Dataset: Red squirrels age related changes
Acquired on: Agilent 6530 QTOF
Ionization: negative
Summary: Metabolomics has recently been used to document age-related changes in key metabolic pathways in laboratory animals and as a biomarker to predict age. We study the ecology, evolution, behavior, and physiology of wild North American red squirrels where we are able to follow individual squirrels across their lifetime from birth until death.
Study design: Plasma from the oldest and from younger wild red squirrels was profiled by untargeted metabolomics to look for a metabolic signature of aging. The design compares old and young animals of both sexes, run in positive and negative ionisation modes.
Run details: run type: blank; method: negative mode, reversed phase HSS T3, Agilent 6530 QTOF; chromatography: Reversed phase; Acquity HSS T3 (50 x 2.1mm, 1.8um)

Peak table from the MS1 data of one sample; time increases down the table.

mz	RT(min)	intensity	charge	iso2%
564.998	1.03	1.9e3	-	-
739.046	1.03	1.5e3	1	-
586.983	1.03	1.5e3	-	-
396.965	1.04	4.2e3	-	-
695.080	1.04	2.2e3	1	-
717.063	1.04	1.3e3	-	-
402.974	1.05	5.2e3	-	-
226.935	1.05	3.4e3	-	-
595.010	1.05	2.5e3	1	-
500.947	1.05	1.9e3	-	-
558.006	1.07	1.7e3	-	-
332.953	1.07	1.6e3	-	-
269.026	1.07	1.5e3	-	-
208.976	1.08	6.3e3	-	-
247.041	1.08	4.5e3	-	-
325.034	1.08	2.5e3	-	-
112.937	1.08	1.8e3	-	-
129.024	1.10	6.7e3	-	-
293.086	1.10	2.3e3	-	-
351.022	1.10	1.5e3	-	-
315.050	1.11	3.1e3	-	-
171.010	1.11	2.6e3	-	-
331.028	1.11	1.9e3	-	-
389.051	1.12	5.5e3	-	-
188.000	1.12	4.5e3	-	-
307.029	1.12	2.0e3	-	-
69.035	1.12	1.8e3	-	-
351.018	1.12	1.4e3	-	-
174.978	1.12	8.2e3	-	-
229.033	1.12	8.1e3	1	-
73.030	1.12	7.3e3	-	-
257.029	1.12	5.7e3	-	-
236.970	1.12	4.4e3	-	-
411.035	1.12	4.4e3	-	-
314.068	1.12	3.1e3	-	-
329.037	1.12	3.0e3	-	-
176.976	1.12	2.8e3	-	-
185.007	1.12	2.7e3	-	-
280.047	1.12	1.8e3	-	-
113.023	1.13	4.8e3	1	-
